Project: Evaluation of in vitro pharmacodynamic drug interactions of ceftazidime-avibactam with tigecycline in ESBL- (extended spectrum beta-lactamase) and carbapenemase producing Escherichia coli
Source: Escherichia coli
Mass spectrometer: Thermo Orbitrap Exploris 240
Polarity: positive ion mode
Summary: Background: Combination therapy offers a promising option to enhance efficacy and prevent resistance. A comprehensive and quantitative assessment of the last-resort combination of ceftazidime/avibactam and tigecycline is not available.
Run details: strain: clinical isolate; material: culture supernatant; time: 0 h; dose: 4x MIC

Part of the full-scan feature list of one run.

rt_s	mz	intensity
3	86.0963	3.2e6
3	150.0581	2.1e6
3	72.0806	1.9e6
3	120.0653	1.4e6
3	104.0705	1.1e6
4	120.0806	1.2e6
4	130.0497	1.0e6
4	60.0443	7.8e5
6	86.0963	3.3e6
9	86.0963	3.3e6
10	150.0581	2.2e6
10	132.0653	1.7e6
15	132.1017	5.1e6
16	86.0963	3.4e6
16	70.0650	2.9e6
19	130.0497	9.3e5
19	60.0443	8.7e5
22	132.1017	4.9e6
24	104.0705	1.0e6
25	130.0497	9.6e5
26	117.0737	9.1e5
27	70.0650	2.5e6
30	130.0497	9.7e5
34	86.0963	3.2e6
37	60.0443	8.9e5
38	72.0806	1.8e6
41	494.8111	5.2e5
42	708.5102	2.4e6
42	60.0443	8.6e5
42	654.3308	6.2e5
43	530.3468	9.4e5
43	507.2711	6.1e5
43	399.2503	5.9e5
43	485.2893	5.0e6
43	502.3158	3.0e6
43	468.3891	1.9e6
43	226.1800	1.9e6
43	556.4412	1.7e6
43	600.4672	1.4e6
43	151.0963	1.4e6
43	570.4568	1.4e6
43	526.4307	1.3e6
43	482.4047	1.2e6
43	614.4829	1.0e6
43	438.3785	1.0e6
43	394.3524	1.0e6
43	644.4932	1.0e6
43	244.1905	8.8e5
43	354.2847	8.5e5
43	658.5088	8.2e5
43	377.3259	7.8e5
43	688.5192	7.6e5
43	209.1534	6.8e5
43	336.3106	5.7e5
43	702.5347	5.6e5
43	496.4202	5.2e5
43	452.3942	5.0e5
43	746.5610	4.9e5
44	296.2581	5.9e6
44	512.4151	1.8e6
44	424.3629	1.5e6
44	504.3231	1.0e6
44	319.2839	9.8e5
44	318.2400	8.3e5
44	363.3102	7.9e5
44	380.3368	7.3e5
44	475.2970	5.4e5
44	732.5455	5.2e5
45	680.4791	6.2e6
45	536.1647	3.9e6
45	280.2632	2.9e6
45	432.2378	1.7e6
45	685.4343	8.5e5
45	73.7175	6.3e5
45	171.1378	5.4e5
45	304.2017	5.3e5
45	610.1833	5.1e5
46	338.3414	4.7e6
46	387.1929	4.3e6
46	228.1956	2.9e6
46	294.2424	1.5e6
46	268.2269	1.0e6
46	322.1581	9.3e5
46	298.2738	9.2e5
46	312.2531	6.4e5
46	494.2832	5.8e5
46	292.2270	5.7e5
47	313.2483	1.7e6
47	472.3013	8.6e5
47	270.3153	7.4e5
47	310.2373	5.2e5
47	343.2225	4.9e5
48	86.0962	3.3e6
48	299.2326	2.7e6
48	333.2170	1.9e6
48	347.2326	1.7e6
48	341.2069	1.3e6
48	200.1643	1.0e6
48	130.0497	1.0e6
48	309.2270	9.0e5
48	418.2697	8.5e5
48	384.2855	8.3e5
48	380.2541	8.3e5
48	315.1911	5.5e5
48	186.1487	5.5e5
49	356.2542	3.5e6
49	467.3226	2.9e6
49	327.1912	1.9e6
49	297.2171	1.7e6
49	331.2008	1.0e6
49	284.3309	7.0e5
49	242.1386	6.6e5
49	322.2122	6.3e5
49	242.2841	6.3e5
49	400.3785	5.7e5
49	494.5654	5.3e5
49	352.2227	4.9e5
49	285.2171	4.9e5
50	305.1858	3.4e6
50	354.2385	2.9e6
50	368.2542	2.8e6
50	158.1174	2.8e6
50	261.1596	1.9e6
50	358.3678	1.5e6
50	325.1757	1.3e6
50	181.1335	1.1e6
50	301.2120	1.0e6
50	420.2492	9.3e5
50	402.2381	9.0e5
50	414.2597	7.7e5
50	370.2333	7.1e5
50	381.2150	5.5e5
51	539.3181	6.1e6
51	213.1596	5.2e6
51	218.2113	4.5e6
51	489.3067	3.6e6
51	257.1859	3.4e6
51	392.2542	3.2e6
51	782.5377	3.1e6
51	610.3552	2.9e6
51	556.3335	2.9e6
51	473.2965	2.8e6
51	683.4327	2.7e6
51	685.4488	2.7e6
51	482.2969	2.6e6
51	399.2601	2.5e6
51	371.1811	2.4e6
51	683.3962	2.4e6
51	374.1743	2.3e6
51	461.2426	2.2e6
51	376.2228	2.1e6
51	596.3395	2.0e6
51	452.2499	2.0e6
51	784.5534	2.0e6
51	505.3017	1.6e6
51	525.3027	1.6e6
51	445.3019	1.5e6
51	574.3440	1.4e6
51	423.2600	1.3e6
51	554.3177	1.3e6
51	457.2655	1.3e6
51	324.1917	1.1e6
51	385.2807	1.1e6
51	669.4176	1.1e6
51	552.3750	1.1e6
51	386.2284	1.0e6
51	390.2022	9.9e5
51	344.2177	9.3e5
51	358.2334	9.1e5
51	468.2812	8.9e5
51	174.1851	8.7e5
51	780.5217	8.4e5
51	782.5026	8.4e5
51	577.2974	8.2e5
51	525.2692	8.1e5
51	721.3864	7.9e5
51	443.3229	7.8e5
51	443.2497	7.6e5
51	388.2539	7.5e5
51	770.5368	7.3e5
51	425.2756	7.2e5
51	332.1601	6.8e5
51	553.2975	6.8e5
51	247.1440	6.5e5
51	417.2165	6.5e5
51	246.2425	6.3e5
51	377.1899	6.2e5
51	697.4485	6.1e5
51	343.2357	5.8e5
51	345.2512	5.7e5
51	402.2235	5.7e5
51	167.1177	5.7e5
51	701.5159	5.1e5
52	459.2599	2.1e6
52	471.2809	2.0e6
52	229.1004	2.0e6
52	369.1654	1.4e6
52	498.3030	1.3e6
52	429.2706	1.2e6
52	511.2870	1.0e6
